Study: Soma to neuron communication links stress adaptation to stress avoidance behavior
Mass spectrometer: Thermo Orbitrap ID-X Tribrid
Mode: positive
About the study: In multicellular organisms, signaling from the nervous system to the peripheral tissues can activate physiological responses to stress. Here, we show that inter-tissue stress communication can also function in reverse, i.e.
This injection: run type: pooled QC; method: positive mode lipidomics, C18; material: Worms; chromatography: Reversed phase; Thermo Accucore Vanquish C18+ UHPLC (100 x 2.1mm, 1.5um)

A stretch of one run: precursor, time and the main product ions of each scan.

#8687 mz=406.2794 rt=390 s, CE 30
<pre>
220.252   0.96
151.031   1.00
82.398   0.81
</pre>

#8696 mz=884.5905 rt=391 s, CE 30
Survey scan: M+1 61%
<pre>
524.312   0.03
515.923   0.03
186.078   0.06
185.077   0.14
184.073   1.00
184.052   0.05
125.001   0.03
</pre>

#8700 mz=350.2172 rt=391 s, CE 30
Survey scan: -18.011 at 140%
<pre>
242.928   0.89
99.044   1.00
92.901   0.84
71.955   0.78
53.917   0.90
</pre>

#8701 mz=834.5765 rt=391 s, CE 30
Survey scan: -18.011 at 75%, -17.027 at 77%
<pre>
236.507   0.04
192.630   0.03
184.073   1.00
182.639   0.03
93.056   0.03
</pre>

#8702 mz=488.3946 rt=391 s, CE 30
<pre>
420.251   0.93
209.851   0.95
164.158   1.00
138.236   0.80
78.691   0.80
52.839   0.77
</pre>

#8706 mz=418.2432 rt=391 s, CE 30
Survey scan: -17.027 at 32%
<pre>
314.099   0.96
234.012   0.85
108.868   0.88
107.069   1.00
</pre>

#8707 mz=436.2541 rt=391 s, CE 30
<pre>
281.062   0.64
149.023   1.00
57.970   0.61
53.045   0.58
</pre>

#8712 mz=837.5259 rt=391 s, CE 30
<pre>
789.447   0.04
666.463   0.04
665.453   0.14
654.460   0.03
524.316   0.08
185.077   0.03
184.073   1.00
184.052   0.04
146.982   0.11
125.000   0.03
</pre>

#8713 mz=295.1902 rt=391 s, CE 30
<pre>
81.203   1.00
71.902   0.94
61.145   0.97
50.524   0.96
</pre>

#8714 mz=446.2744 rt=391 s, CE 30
<pre>
180.102   0.95
171.625   0.77
150.149   1.00
100.851   0.79
68.810   0.86
52.269   0.90
</pre>

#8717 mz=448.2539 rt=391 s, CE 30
<pre>
419.681   0.77
328.504   0.51
165.164   0.48
129.764   0.66
127.572   0.51
88.112   1.00
50.106   0.57
</pre>

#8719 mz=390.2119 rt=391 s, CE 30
<pre>
149.023   1.00
66.299   0.12
56.690   0.13
53.466   0.11
50.829   0.13
</pre>

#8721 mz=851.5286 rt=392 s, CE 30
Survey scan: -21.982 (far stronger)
<pre>
851.535   0.13
792.458   0.15
668.463   0.84
667.455   0.53
666.461   0.26
544.281   0.10
184.073   1.00
148.986   0.09
147.985   0.08
146.982   0.50
</pre>

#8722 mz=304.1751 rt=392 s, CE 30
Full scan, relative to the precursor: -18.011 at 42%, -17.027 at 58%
<pre>
143.253   0.86
133.676   1.00
111.810   0.77
100.294   0.81
</pre>

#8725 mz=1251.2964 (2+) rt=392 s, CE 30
<pre>
2002.252   0.03
850.516   0.05
849.520   0.13
848.519   0.16
827.548   0.07
826.539   0.09
790.452   0.10
789.450   0.09
666.455   0.19
665.454   0.33
603.259   0.03
525.317   0.08
524.314   0.32
448.817   0.03
323.083   0.03
185.077   0.06
184.073   1.00
</pre>

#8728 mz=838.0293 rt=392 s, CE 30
<pre>
789.443   0.02
666.452   0.03
665.455   0.07
524.313   0.05
185.076   0.02
184.073   1.00
146.982   0.05
125.000   0.03
</pre>

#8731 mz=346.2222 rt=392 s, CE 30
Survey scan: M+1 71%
<pre>
241.983   0.80
197.425   0.92
104.153   0.77
101.273   1.00
73.212   0.93
</pre>

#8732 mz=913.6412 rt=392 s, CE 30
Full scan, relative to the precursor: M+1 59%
<pre>
184.074   1.00
116.606   0.29
107.851   0.29
99.152   0.29
</pre>

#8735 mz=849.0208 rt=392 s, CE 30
<pre>
790.447   0.08
789.446   0.17
666.457   0.50
665.454   1.00
644.476   0.02
643.473   0.05
487.222   0.06
359.257   0.03
184.073   0.05
146.982   0.60
131.085   0.03
91.054   0.03
</pre>

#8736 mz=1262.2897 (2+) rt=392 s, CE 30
<pre>
2443.902   0.05
850.527   0.11
849.521   0.36
848.520   0.39
791.462   0.06
790.454   0.26
789.441   0.34
667.462   0.17
666.459   0.65
665.454   1.00
430.699   0.04
184.072   0.06
</pre>

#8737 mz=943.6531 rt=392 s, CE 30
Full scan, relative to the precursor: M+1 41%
<pre>
826.539   0.06
746.388   0.02
525.320   0.06
524.311   0.14
306.249   0.02
302.010   0.04
301.014   0.07
300.015   0.06
184.073   1.00
184.052   0.04
124.999   0.03
109.991   0.02
104.106   0.02
</pre>

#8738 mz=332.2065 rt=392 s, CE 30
<pre>
178.896   0.61
169.087   1.00
101.059   0.66
66.061   0.79
</pre>

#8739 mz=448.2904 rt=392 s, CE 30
<pre>
394.994   0.64
382.376   0.74
88.112   1.00
77.783   0.64
74.627   0.60
57.849   0.66
</pre>

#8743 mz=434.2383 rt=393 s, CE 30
<pre>
415.925   0.79
335.856   0.92
303.034   1.00
</pre>

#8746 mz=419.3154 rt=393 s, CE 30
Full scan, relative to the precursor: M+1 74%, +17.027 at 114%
<pre>
320.900   0.52
149.023   0.65
94.078   0.44
85.101   0.85
71.086   1.00
55.017   0.55
</pre>

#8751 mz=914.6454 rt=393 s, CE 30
<pre>
755.157   0.29
285.182   0.32
274.913   0.30
197.974   0.28
184.073   1.00
</pre>

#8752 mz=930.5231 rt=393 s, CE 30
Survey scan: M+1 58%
<pre>
848.517   0.18
789.440   0.30
726.370   0.12
693.125   0.13
666.451   0.11
665.452   1.00
432.281   0.11
184.073   0.20
146.982   0.37
</pre>

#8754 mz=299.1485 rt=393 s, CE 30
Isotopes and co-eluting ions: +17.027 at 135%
<pre>
228.296   0.87
196.958   0.81
157.428   1.00
90.412   0.84
80.455   0.86
77.909   0.89
77.450   0.85
62.572   0.75
61.248   0.81
61.136   0.87
</pre>

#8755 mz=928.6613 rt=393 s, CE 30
<pre>
743.526   0.33
471.433   0.33
184.074   1.00
166.450   0.31
107.209   0.34
</pre>

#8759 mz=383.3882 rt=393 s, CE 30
<pre>
756.184   0.13
384.330   0.16
383.326   1.00
</pre>

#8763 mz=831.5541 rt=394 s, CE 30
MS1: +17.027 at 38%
<pre>
362.875   0.03
187.081   0.10
186.078   0.29
185.077   0.34
184.073   1.00
125.000   0.03
109.039   0.03
</pre>

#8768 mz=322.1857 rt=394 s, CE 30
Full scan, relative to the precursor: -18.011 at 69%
<pre>
80.512   1.00
61.753   0.99
</pre>

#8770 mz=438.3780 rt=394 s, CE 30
<pre>
367.255   0.87
334.400   0.82
239.149   1.00
89.060   0.87
</pre>

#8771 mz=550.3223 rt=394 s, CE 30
<pre>
128.597   0.90
126.539   0.89
62.888   0.90
61.120   1.00
</pre>

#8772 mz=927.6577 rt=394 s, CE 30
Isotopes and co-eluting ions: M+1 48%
<pre>
184.074   1.00
162.322   0.21
112.323   0.26
104.920   0.22
</pre>

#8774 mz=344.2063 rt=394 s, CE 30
<pre>
222.720   0.90
173.967   0.78
136.656   0.90
115.129   0.82
71.942   0.92
64.453   1.00
</pre>

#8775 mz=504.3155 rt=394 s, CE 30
<pre>
500.688   0.86
305.537   1.00
142.916   0.81
</pre>

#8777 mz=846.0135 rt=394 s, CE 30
<pre>
686.242   0.10
525.318   0.36
524.316   1.00
342.182   0.09
341.178   0.21
184.073   0.85
125.000   0.16
104.107   0.09
104.033   0.09
</pre>

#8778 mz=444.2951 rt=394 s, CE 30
<pre>
212.221   0.84
102.998   0.87
65.589   1.00
</pre>

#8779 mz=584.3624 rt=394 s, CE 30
<pre>
573.380   0.56
567.164   0.62
235.047   0.65
177.112   0.70
89.060   1.00
79.060   0.64
</pre>

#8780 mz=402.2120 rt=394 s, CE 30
<pre>
365.773   1.00
351.745   0.91
183.782   0.92
180.853   0.82
</pre>

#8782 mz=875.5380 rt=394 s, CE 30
<pre>
696.701   0.60
540.591   0.55
285.183   0.69
241.948   0.57
216.124   1.00
184.074   0.73
166.159   0.65
123.117   0.60
</pre>

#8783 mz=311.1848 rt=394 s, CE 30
<pre>
226.550   0.92
224.720   0.79
72.244   1.00
65.020   0.74
59.817   0.87
</pre>

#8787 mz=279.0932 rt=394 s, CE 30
<pre>
158.923   0.03
149.023   1.00
74.589   0.03
</pre>

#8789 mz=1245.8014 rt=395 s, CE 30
<pre>
729.494   1.00
722.807   0.94
645.027   1.00
413.901   0.96
356.140   0.99
</pre>

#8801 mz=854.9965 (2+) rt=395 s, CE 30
<pre>
1536.432   0.03
883.433   0.04
732.197   0.03
669.637   0.03
525.315   0.09
524.314   0.44
524.224   0.05
355.950   0.03
185.077   0.06
184.073   1.00
181.026   0.04
171.563   0.03
</pre>

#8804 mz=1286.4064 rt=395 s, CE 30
<pre>
894.050   0.85
322.052   1.00
278.394   0.91
251.505   0.96
180.739   0.82
</pre>

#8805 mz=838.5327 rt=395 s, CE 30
<pre>
666.457   0.03
665.452   0.03
524.312   0.03
185.076   0.02
184.073   1.00
146.982   0.03
125.000   0.03
</pre>

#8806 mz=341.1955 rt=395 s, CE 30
<pre>
205.961   0.77
112.083   0.89
104.436   1.00
97.443   0.85
78.420   0.82
</pre>

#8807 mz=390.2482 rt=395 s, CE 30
<pre>
371.431   0.19
149.023   1.00
</pre>

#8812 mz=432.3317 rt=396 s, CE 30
<pre>
341.179   1.00
202.833   0.38
164.809   0.47
119.085   0.39
102.059   0.38
56.082   0.52
</pre>

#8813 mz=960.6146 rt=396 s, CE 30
<pre>
946.593   0.30
943.123   0.57
942.627   1.00
942.123   0.79
346.269   0.25
244.219   0.27
184.170   0.66
184.074   0.35
166.159   0.60
160.930   0.23
137.125   0.26
123.117   0.35
</pre>

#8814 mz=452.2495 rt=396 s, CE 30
<pre>
362.794   0.74
214.101   0.78
155.534   0.82
144.610   0.87
89.059   0.98
88.247   0.88
67.358   1.00
</pre>

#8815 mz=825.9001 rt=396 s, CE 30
<pre>
184.073   1.00
</pre>

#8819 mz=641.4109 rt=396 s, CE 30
<pre>
589.000   0.75
443.761   0.79
216.103   0.82
195.185   0.79
120.058   0.87
84.081   1.00
</pre>

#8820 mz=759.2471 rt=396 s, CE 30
<pre>
560.940   0.47
240.182   0.42
198.207   0.41
184.074   1.00
102.091   0.54
</pre>

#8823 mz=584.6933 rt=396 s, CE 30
<pre>
572.362   0.90
303.872   0.59
288.091   0.69
123.118   0.77
89.059   1.00
</pre>

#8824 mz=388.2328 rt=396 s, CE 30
<pre>
241.146   0.73
98.722   0.79
93.456   0.82
90.731   1.00
54.926   0.85
</pre>

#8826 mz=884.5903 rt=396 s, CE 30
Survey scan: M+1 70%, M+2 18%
<pre>
826.538   0.04
184.073   1.00
</pre>

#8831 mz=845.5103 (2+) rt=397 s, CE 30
<pre>
1166.720   0.17
864.482   0.17
525.319   0.30
524.314   1.00
388.424   0.09
341.181   0.24
184.074   0.59
181.026   0.12
172.560   0.08
156.782   0.09
</pre>

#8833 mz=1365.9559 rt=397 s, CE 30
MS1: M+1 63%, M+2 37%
<pre>
826.540   0.06
422.104   0.02
184.073   1.00
184.052   0.04
</pre>

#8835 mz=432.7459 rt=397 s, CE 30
<pre>
341.179   1.00
206.708   0.37
199.609   0.49
150.342   0.36
119.501   0.37
106.050   0.38
58.914   0.34
56.291   0.36
</pre>

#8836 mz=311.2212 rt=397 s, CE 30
<pre>
281.487   0.99
226.735   1.00
153.249   1.00
153.127   0.99
141.537   0.95
</pre>
